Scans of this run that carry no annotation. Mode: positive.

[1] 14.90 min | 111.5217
peak_mz	Rel. Int.
57.9350	33
70.0651	70
71.0603	22
78.9984	39
84.0807	22
88.0041	878
89.0017	577
97.0094	999
98.0071	752
106.0146	102
107.0124	84
109.0274	65

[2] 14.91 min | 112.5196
peak_mz	Rel. Int.
59.9304	28
69.0447	314
70.0652	45
71.0603	41
79.9964	31
89.0017	823
90.0004	152
98.0071	999
99.0056	208
107.0124	95
108.0110	37
110.0253	42

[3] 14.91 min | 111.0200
peak_mz	Rel. Int.
57.9351	29
88.0041	686
92.0800	20
97.0094	999
106.0147	195
109.0276	33

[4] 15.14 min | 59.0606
peak_mz	Rel. Int.
52.2525	52
54.5540	49
57.0215	51
59.0606	999

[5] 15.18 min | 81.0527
peak_mz	Rel. Int.
52.9734	9
53.0388	29
54.0341	428
79.0541	40
81.0527	999

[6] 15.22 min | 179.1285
peak_mz	Rel. Int.
110.0916	269
155.9740	574
168.8934	292
179.1284	999

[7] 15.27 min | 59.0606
peak_mz	Rel. Int.
51.6886	27
54.6612	27
59.0606	999

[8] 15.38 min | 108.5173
peak_mz	Rel. Int.
67.0542	221
68.0497	140
86.0064	999
95.0115	338

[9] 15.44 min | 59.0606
peak_mz	Rel. Int.
53.8939	37
54.2039	37
59.0605	999

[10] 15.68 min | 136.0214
peak_mz	Rel. Int.
68.0225	11
68.0494	19
95.0602	56
109.0761	30
136.0215	999

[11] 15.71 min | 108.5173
peak_mz	Rel. Int.
67.0543	287
76.0334	209
86.0063	999

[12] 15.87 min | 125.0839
peak_mz	Rel. Int.
57.9349	180
84.0443	999
115.9636	85
116.9717	927

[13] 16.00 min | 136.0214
peak_mz	Rel. Int.
56.9752	9
60.0298	9
91.0544	13
95.0602	31
109.0765	18
112.8930	12
136.0214	999

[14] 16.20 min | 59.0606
peak_mz	Rel. Int.
58.3050	41
59.0494	278
59.0606	999
59.0687	236

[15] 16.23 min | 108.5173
peak_mz	Rel. Int.
67.0542	404
68.0495	516
81.0445	345
82.0652	302
86.0062	999

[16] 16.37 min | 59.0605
peak_mz	Rel. Int.
54.9697	36
59.0605	999

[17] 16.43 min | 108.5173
peak_mz	Rel. Int.
81.0445	242
81.9725	234
86.0063	999
95.0112	209

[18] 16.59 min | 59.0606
peak_mz	Rel. Int.
56.2863	50
59.0606	999

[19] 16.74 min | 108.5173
peak_mz	Rel. Int.
68.0495	634
81.0446	782
85.0144	275
86.0064	999
106.1396	318

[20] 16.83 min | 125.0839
peak_mz	Rel. Int.
57.9348	229
62.8850	89
74.9375	144
84.0443	802
98.9841	219
115.9638	221
116.9719	999

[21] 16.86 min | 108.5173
peak_mz	Rel. Int.
68.0494	163
74.8880	123
86.0063	999

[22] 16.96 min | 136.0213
peak_mz	Rel. Int.
51.9104	10
86.0068	14
87.0844	11
91.0539	20
95.0602	26
96.0684	17
106.9995	10
109.0762	18
136.0215	999

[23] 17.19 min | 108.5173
peak_mz	Rel. Int.
67.0541	338
81.0449	261
82.0649	227
86.0063	999

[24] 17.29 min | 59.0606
peak_mz	Rel. Int.
50.1132	47
51.3082	48
51.8284	51
53.3436	49
59.0606	999

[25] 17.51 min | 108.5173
peak_mz	Rel. Int.
67.0542	349
68.0495	915
81.0445	362
82.0650	390
86.0063	999
95.0113	407

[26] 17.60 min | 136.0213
peak_mz	Rel. Int.
136.0214	999
136.0522	19
136.0616	110
136.0754	21
136.1118	107

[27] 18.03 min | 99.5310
peak_mz	Rel. Int.
56.9425	50
56.9650	66
57.9350	520
58.9430	33
69.0335	37
71.0493	41
72.9371	50
74.9374	33
75.9452	34
83.0854	30
88.0041	797
90.9478	30
92.0815	33
97.0094	999

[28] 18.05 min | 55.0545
peak_mz	Rel. Int.
51.0231	11
53.0025	175
53.0389	375
55.0545	999

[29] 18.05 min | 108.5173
peak_mz	Rel. Int.
67.9349	103
70.9417	27
77.0008	42
85.0067	186
86.0062	999
88.9520	27
94.0120	59
95.0115	225

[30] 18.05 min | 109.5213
peak_mz	Rel. Int.
72.9369	35
77.9984	43
86.0062	33
87.0039	999
90.9476	23
96.0091	279

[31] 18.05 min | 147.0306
peak_mz	Rel. Int.
64.9274	138
97.0075	33
105.9535	47
122.0191	40
123.9642	923
124.0147	999
128.9506	78
142.0253	176
147.0308	56

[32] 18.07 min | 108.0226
peak_mz	Rel. Int.
68.9427	41
81.0446	40
85.0068	999
94.0121	355
106.0302	70

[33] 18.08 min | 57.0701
peak_mz	Rel. Int.
53.0026	999

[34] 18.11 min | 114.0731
peak_mz	Rel. Int.
72.9370	999
90.9475	388
108.9582	59

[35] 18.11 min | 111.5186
peak_mz	Rel. Int.
55.9346	79
57.9350	35
70.9418	999
70.9578	486
88.0041	859
88.9522	489
88.9682	220
89.0018	650
97.0094	992
98.0071	611
106.0148	135
106.9629	98
107.0125	88
109.0275	33

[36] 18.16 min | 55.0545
peak_mz	Rel. Int.
51.0231	13
53.0025	179
53.0389	391
55.0545	999

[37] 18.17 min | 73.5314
peak_mz	Rel. Int.
53.0389	41
55.0545	999
56.0578	62
59.5213	96
68.5264	45
71.0291	48

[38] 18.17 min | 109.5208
peak_mz	Rel. Int.
72.9370	35
77.9985	43
86.0063	37
87.0039	999
90.9474	28
96.0091	279

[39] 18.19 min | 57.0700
peak_mz	Rel. Int.
53.0024	999

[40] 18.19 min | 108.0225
peak_mz	Rel. Int.
68.9427	26
71.9295	40
81.0447	65
85.0067	999
88.0042	34
92.0576	35
94.0120	300
97.0095	34
106.0304	62

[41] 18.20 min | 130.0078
peak_mz	Rel. Int.
55.9346	37
56.9351	31
70.9417	56
77.9984	58
84.0443	65
84.0806	46
86.0061	45
87.0039	999
88.9523	51
96.0091	238
97.0075	137
108.0275	33
111.9682	46
113.9635	210

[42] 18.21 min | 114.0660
peak_mz	Rel. Int.
72.9371	999
90.9475	375
108.9582	49
114.0660	83

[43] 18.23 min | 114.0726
peak_mz	Rel. Int.
72.9370	999
90.9475	356
108.9581	49

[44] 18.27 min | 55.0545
peak_mz	Rel. Int.
53.0025	170
53.0389	353
55.0545	999

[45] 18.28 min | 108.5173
peak_mz	Rel. Int.
53.0388	33
67.0544	57
67.9349	173
70.9419	27
77.0009	35
81.0334	49
81.0447	40
81.0698	23
85.0067	234
86.0062	999
88.9522	30
94.0120	58
95.0116	260

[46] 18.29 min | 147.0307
peak_mz	Rel. Int.
55.9347	54
64.9273	40
88.9682	42
97.0075	31
122.0192	39
123.9643	307
124.0148	999
128.9506	289
142.0254	172
147.0308	53

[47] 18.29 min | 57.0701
peak_mz	Rel. Int.
53.0025	999

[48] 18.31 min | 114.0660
peak_mz	Rel. Int.
72.9371	999
90.9476	367
108.9582	51
114.0660	74

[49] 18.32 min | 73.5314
peak_mz	Rel. Int.
53.0389	39
55.0545	999
56.0578	62
59.5212	88
68.5265	33
71.0290	54

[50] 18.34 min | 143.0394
peak_mz	Rel. Int.
56.9424	45
72.9371	74
73.9376	41
78.9969	40
90.9474	64
91.9480	36
97.0075	205
102.0129	40
113.9635	35
114.9653	94
118.9673	66
119.9678	73
120.0234	999
132.9759	71

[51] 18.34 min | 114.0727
peak_mz	Rel. Int.
72.9370	999
90.9476	397
108.9581	56

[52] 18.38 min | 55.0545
peak_mz	Rel. Int.
51.0233	12
52.3043	11
53.0025	187
53.0389	388
55.0545	999

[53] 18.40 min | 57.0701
peak_mz	Rel. Int.
53.0025	999

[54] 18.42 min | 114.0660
peak_mz	Rel. Int.
72.9371	999
90.9475	363
108.9581	55
114.0660	70

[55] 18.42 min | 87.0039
peak_mz	Rel. Int.
55.9346	77
59.0492	30
69.0333	37
69.0699	163
72.0444	32
72.9370	999
76.8852	25
87.0039	403

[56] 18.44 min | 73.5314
peak_mz	Rel. Int.
53.0389	33
55.0545	999
55.9346	21
56.0578	50
59.5213	66
68.5264	52
71.0292	30

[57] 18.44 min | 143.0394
peak_mz	Rel. Int.
56.9424	35
72.9370	63
73.9375	41
78.9969	34
90.9476	42
97.0075	162
102.0128	38
113.9634	31
114.9647	73
118.9674	49
119.9685	42
120.0235	999
125.0233	42
132.9761	64

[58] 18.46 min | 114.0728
peak_mz	Rel. Int.
72.9371	999
90.9476	403
108.9581	57

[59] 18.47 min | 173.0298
peak_mz	Rel. Int.
90.9033	167
99.0033	59
107.9504	42
113.9634	58
122.0191	346
125.9606	88
130.9664	54
131.9296	294
132.0032	151
148.9769	182
149.9402	999
149.9785	258
150.0140	956
167.9512	104

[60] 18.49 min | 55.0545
peak_mz	Rel. Int.
51.0232	18
53.0025	166
53.0137	22
53.0389	376
55.0545	999

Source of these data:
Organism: Homo sapiens
Run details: method: LC-MS/MS positive, data-dependent MS2 setting IE2; material: saliva
Dataset: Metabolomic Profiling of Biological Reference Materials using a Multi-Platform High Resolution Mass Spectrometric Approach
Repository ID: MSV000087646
